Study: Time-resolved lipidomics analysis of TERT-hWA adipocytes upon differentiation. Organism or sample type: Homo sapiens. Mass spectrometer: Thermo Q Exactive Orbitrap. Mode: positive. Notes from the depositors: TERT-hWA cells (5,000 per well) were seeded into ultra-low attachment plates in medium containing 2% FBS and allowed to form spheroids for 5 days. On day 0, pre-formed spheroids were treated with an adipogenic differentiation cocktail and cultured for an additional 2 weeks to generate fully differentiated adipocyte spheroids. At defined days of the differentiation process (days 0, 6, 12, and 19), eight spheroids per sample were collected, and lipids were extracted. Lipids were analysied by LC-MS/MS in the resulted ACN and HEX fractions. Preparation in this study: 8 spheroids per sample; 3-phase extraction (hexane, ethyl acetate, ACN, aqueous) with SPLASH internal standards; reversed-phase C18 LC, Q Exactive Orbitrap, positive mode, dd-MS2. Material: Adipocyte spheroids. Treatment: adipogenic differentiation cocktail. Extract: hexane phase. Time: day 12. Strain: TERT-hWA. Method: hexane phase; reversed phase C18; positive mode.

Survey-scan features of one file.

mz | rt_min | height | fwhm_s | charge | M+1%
272.2587 | 6.23 | 4.5e4 | 280 | - | -
258.1704 | 6.23 | 3.7e4 | 280 | - | -
476.3516 | 6.27 | 2.3e5 | 11 | - | -
875.5797 | 6.27 | 1.4e5 | 16 | 1 | 65
270.2795 | 6.27 | 7.7e4 | 296 | - | -
847.5484 | 6.27 | 7.7e4 | 24 | - | -
854.6513 | 6.27 | 7.6e4 | 14 | 1 | 62
506.3849 | 6.27 | 6.2e4 | 24 | - | -
521.2696 | 6.27 | 5.9e4 | 11 | - | -
509.2855 | 6.27 | 5.9e4 | 22 | - | -
580.3839 | 6.27 | 5.5e4 | 19 | - | -
259.1232 | 6.27 | 3.9e4 | 45 | - | -
274.1649 | 6.27 | 3.9e4 | 19 | - | -
284.2222 | 6.27 | 2.6e4 | 32 | - | -
368.4253 | 6.32 | 2.4e5 | 83 | 1 | 28
275.1644 | 6.32 | 1.3e5 | 16 | - | -
419.2931 | 6.32 | 1.3e5 | 24 | - | -
464.3473 | 6.32 | 1.2e5 | 24 | - | -
441.2661 | 6.32 | 9.2e4 | 24 | - | -
578.4217 | 6.32 | 7.0e4 | 14 | - | -
419.2781 | 6.32 | 6.9e4 | 16 | - | -
335.2217 | 6.32 | 6.4e4 | 45 | - | -
501.3549 | 6.32 | 4.6e4 | 16 | - | -
280.0969 | 6.32 | 3.5e4 | 27 | - | -
414.1836 | 6.36 | 1.6e5 | 296 | - | -
661.4658 | 6.36 | 1.3e5 | 24 | 1 | 33
656.5101 | 6.36 | 1.1e5 | 19 | - | -
536.8033 | 6.36 | 6.5e4 | 286 | - | -
684.5403 | 6.36 | 6.4e4 | 16 | - | -
276.8787 | 6.36 | 6.1e4 | 613 | - | -
579.4258 | 6.36 | 4.8e4 | 11 | - | -
640.5368 | 6.36 | 4.2e4 | 14 | - | -
316.2486 | 6.36 | 3.6e4 | 70 | - | -
418.8102 | 6.36 | 3.0e4 | 30 | - | -
324.3264 | 6.41 | 1.2e5 | 11 | - | -
484.8017 | 6.41 | 3.7e4 | 48 | - | -
345.3365 | 6.45 | 7.3e4 | 24 | - | -
596.5103 | 6.45 | 6.1e4 | 11 | - | -
362.3628 | 6.45 | 6.0e4 | 38 | - | -
266.1966 | 6.45 | 5.5e4 | 291 | - | -
407.2838 | 6.45 | 5.1e4 | 167 | - | -
424.8979 | 6.45 | 4.6e4 | 229 | - | -
399.3477 | 6.45 | 4.3e4 | 43 | - | -
282.2281 | 6.45 | 3.9e4 | 188 | - | -
390.3947 | 6.45 | 3.5e4 | 19 | - | -
472.3186 | 6.50 | 2.9e5 | 11 | 1 | 37
590.4336 | 6.50 | 2.8e5 | 11 | - | -
576.4183 | 6.50 | 2.6e5 | 11 | - | -
541.2850 | 6.50 | 2.1e5 | 11 | - | -
495.3950 | 6.50 | 1.3e5 | 11 | - | -
431.3166 | 6.50 | 8.4e4 | 27 | - | -
476.3736 | 6.50 | 8.0e4 | 29 | - | -
346.8806 | 6.50 | 3.3e4 | 104 | - | -
604.4003 | 6.54 | 3.5e5 | 8 | - | -
632.4314 | 6.54 | 1.7e5 | 8 | - | -
534.3716 | 6.54 | 1.5e5 | 11 | - | -
402.8248 | 6.54 | 8.3e4 | 674 | - | -
332.8402 | 6.54 | 6.5e4 | 291 | - | -
453.2987 | 6.54 | 5.6e4 | 24 | - | -
416.8130 | 6.54 | 4.4e4 | 267 | - | -
288.1808 | 6.54 | 4.0e4 | 280 | - | -
350.8225 | 6.54 | 3.7e4 | 35 | - | -
406.7852 | 6.54 | 3.5e4 | 27 | - | -
740.7649 | 6.54 | 3.2e4 | 27 | - | -
606.4157 | 6.59 | 1.4e5 | 11 | - | -
589.3893 | 6.59 | 1.3e5 | 11 | - | -
552.4839 | 6.59 | 7.1e4 | 16 | - | -
304.3001 | 6.59 | 3.8e4 | 91 | - | -
300.2537 | 6.59 | 3.7e4 | 286 | - | -
307.8568 | 6.59 | 3.5e4 | 86 | - | -
442.3897 | 6.63 | 2.1e5 | 11 | - | -
397.3316 | 6.63 | 1.7e5 | 11 | - | -
467.4001 | 6.63 | 6.1e4 | 11 | - | -
290.1964 | 6.63 | 4.1e4 | 286 | - | -
370.1287 | 6.63 | 3.7e4 | 27 | - | -
304.2123 | 6.63 | 2.9e4 | 40 | - | -
404.3315 | 6.68 | 1.8e5 | 11 | - | -
873.6224 | 6.68 | 1.7e5 | 27 | 1 | 55
456.2303 | 6.68 | 5.2e4 | 286 | - | -
286.2017 | 6.68 | 2.9e4 | 13 | - | -
325.2208 | 6.72 | 1.6e5 | 291 | - | -
496.3404 | 6.72 | 1.4e5 | 26 | 1 | 34
408.2304 | 6.72 | 1.3e5 | 294 | - | -
845.5910 | 6.72 | 1.3e5 | 24 | 1 | 59
433.3633 | 6.72 | 6.3e4 | 21 | - | -
440.8697 | 6.72 | 5.5e4 | 188 | - | -
508.4574 | 6.77 | 9.8e4 | 16 | - | -
433.3007 | 6.77 | 5.7e4 | 21 | - | -
269.0747 | 6.77 | 4.3e4 | 277 | - | -
271.2271 | 6.77 | 3.4e4 | 178 | - | -
429.2614 | 6.77 | 2.6e4 | 27 | - | -
887.6382 | 6.81 | 2.7e5 | 21 | 1 | 59
326.3420 | 6.81 | 1.7e5 | 59 | 1 | 25
577.4081 | 6.81 | 1.1e5 | 16 | - | -
572.4532 | 6.81 | 1.0e5 | 16 | - | -
360.3238 | 6.81 | 7.3e4 | 11 | - | -
300.2172 | 6.81 | 5.9e4 | 302 | - | -
562.8186 | 6.81 | 4.4e4 | 280 | - | -
360.8505 | 6.81 | 3.2e4 | 40 | - | -
618.4526 | 6.85 | 3.2e5 | 13 | 1 | 39
376.0603 | 6.85 | 7.2e4 | 286 | - | -
600.4874 | 6.85 | 7.2e4 | 11 | - | -
520.4027 | 6.85 | 6.5e4 | 16 | - | -
368.8719 | 6.85 | 4.3e4 | 288 | - | -
332.9156 | 6.85 | 2.8e4 | 24 | - | -
439.8715 | 6.85 | 2.7e4 | 27 | - | -
492.8842 | 6.85 | 2.7e4 | 19 | - | -
488.3954 | 6.90 | 3.7e5 | 13 | 1 | 29
573.3947 | 6.90 | 3.6e5 | 11 | - | -
493.3506 | 6.90 | 2.3e5 | 19 | 1 | 26
372.0664 | 6.90 | 2.2e5 | 294 | 1 | 15
464.4316 | 6.90 | 1.2e5 | 16 | - | -
513.3227 | 6.90 | 6.1e4 | 11 | - | -
269.1749 | 6.90 | 2.9e4 | 21 | - | -
280.0970 | 6.90 | 2.9e4 | 27 | - | -
253.2161 | 6.90 | 2.8e4 | 35 | - | -
516.4268 | 6.94 | 3.3e5 | 13 | 1 | 33
914.4322 | 6.94 | 3.0e5 | 11 | 1 | 58
891.3566 | 6.94 | 1.5e5 | 11 | - | -
509.3251 | 6.94 | 8.7e4 | 16 | - | -
628.4994 | 6.94 | 3.9e4 | 248 | - | -
371.8852 | 6.94 | 2.7e4 | 24 | - | -
406.2807 | 6.99 | 1.9e5 | 296 | - | -
322.1864 | 6.99 | 1.7e5 | 296 | - | -
372.1364 | 6.99 | 1.7e5 | 296 | - | -
467.3139 | 6.99 | 1.1e5 | 24 | - | -
580.2285 | 6.99 | 9.2e4 | 29 | 1 | 59
479.3556 | 6.99 | 8.3e4 | 11 | - | -
480.3536 | 6.99 | 7.1e4 | 180 | - | -
318.1913 | 6.99 | 4.1e4 | 256 | - | -
689.4975 | 6.99 | 3.4e4 | 11 | - | -
409.2336 | 6.99 | 3.3e4 | 170 | - | -
303.2896 | 6.99 | 2.8e4 | 35 | - | -
497.8304 | 6.99 | 2.5e4 | 19 | - | -
612.1642 | 7.03 | 1.8e5 | 19 | - | -
445.3319 | 7.03 | 1.4e5 | 35 | 1 | 29
613.1646 | 7.03 | 1.2e5 | 16 | 1 | 60
436.8711 | 7.03 | 7.6e4 | 554 | - | -
468.8156 | 7.03 | 7.5e4 | 492 | - | -
448.4004 | 7.03 | 5.8e4 | 43 | - | -
334.8373 | 7.03 | 5.4e4 | 256 | - | -
380.2798 | 7.03 | 3.2e4 | 59 | - | -
271.1157 | 7.03 | 3.1e4 | 40 | - | -
458.4203 | 7.03 | 3.0e4 | 13 | - | -
431.2390 | 7.03 | 2.8e4 | 16 | - | -
368.2644 | 7.03 | 2.6e4 | 29 | - | -
314.3057 | 7.03 | 2.6e4 | 11 | - | -
776.2332 | 7.08 | 3.2e5 | 13 | 1 | 76
460.7831 | 7.08 | 3.2e4 | 56 | - | -
687.4155 | 7.12 | 1.8e5 | 11 | - | -
420.4055 | 7.12 | 1.5e5 | 19 | - | -
1159.6865 | 7.12 | 1.3e5 | 11 | 1 | 81
901.6529 | 7.12 | 1.3e5 | 27 | 1 | 60
367.2270 | 7.17 | 1.8e5 | 11 | - | -
344.8660 | 7.17 | 1.1e5 | 742 | - | -
1138.7566 | 7.17 | 9.0e4 | 13 | 1 | 81
564.3677 | 7.17 | 8.5e4 | 13 | - | -
1143.7124 | 7.17 | 6.7e4 | 11 | - | -
448.4362 | 7.17 | 4.5e4 | 16 | - | -
674.7747 | 7.17 | 3.9e4 | 80 | - | -
286.2016 | 7.17 | 3.5e4 | 154 | - | -
332.2067 | 7.17 | 3.2e4 | 35 | - | -
432.3266 | 7.21 | 2.5e5 | 11 | - | -
658.5106 | 7.21 | 5.5e4 | 264 | - | -
330.3006 | 7.21 | 3.6e4 | 48 | - | -
299.2585 | 7.21 | 3.3e4 | 45 | - | -
315.1783 | 7.21 | 3.2e4 | 29 | - | -
257.0997 | 7.21 | 3.1e4 | 16 | - | -
278.2693 | 7.21 | 2.5e4 | 32 | - | -
492.4428 | 7.26 | 1.3e5 | 40 | 1 | 35
534.4163 | 7.26 | 8.0e4 | 27 | - | -
492.3570 | 7.26 | 4.8e4 | 29 | - | -
358.3320 | 7.26 | 3.3e4 | 22 | - | -
510.3561 | 7.30 | 3.1e5 | 40 | 1 | 35
521.4403 | 7.30 | 1.6e5 | 43 | - | -
535.4553 | 7.30 | 1.4e5 | 43 | 1 | 29
469.2949 | 7.30 | 1.0e5 | 40 | - | -
469.3570 | 7.30 | 8.7e4 | 16 | - | -
349.2375 | 7.30 | 5.6e4 | 32 | - | -
608.4157 | 7.30 | 5.2e4 | 32 | - | -
747.4815 | 7.30 | 4.2e4 | 29 | - | -
377.3262 | 7.30 | 3.2e4 | 21 | - | -
505.4009 | 7.30 | 3.1e4 | 19 | - | -
596.7585 | 7.30 | 3.0e4 | 29 | - | -
694.4599 | 7.34 | 2.2e5 | 8 | 1 | 46
859.6065 | 7.34 | 2.2e5 | 40 | 1 | 60
931.6436 | 7.34 | 2.0e5 | 21 | 1 | 54
666.4289 | 7.34 | 1.9e5 | 8 | - | -
447.3799 | 7.34 | 1.6e5 | 37 | - | -
910.7138 | 7.34 | 1.0e5 | 21 | 1 | 59
289.1800 | 7.34 | 1.0e5 | 37 | - | -
368.8832 | 7.34 | 9.8e4 | 497 | - | -
537.3174 | 7.34 | 6.5e4 | 37 | - | -
492.4637 | 7.34 | 5.7e4 | 32 | - | -
451.3597 | 7.34 | 3.4e4 | 21 | - | -
529.3874 | 7.34 | 3.1e4 | 16 | - | -
366.3732 | 7.39 | 2.5e5 | 11 | - | -
447.3221 | 7.39 | 1.3e5 | 37 | - | -
376.3789 | 7.39 | 1.3e5 | 16 | - | -
469.3020 | 7.39 | 9.8e4 | 43 | - | -
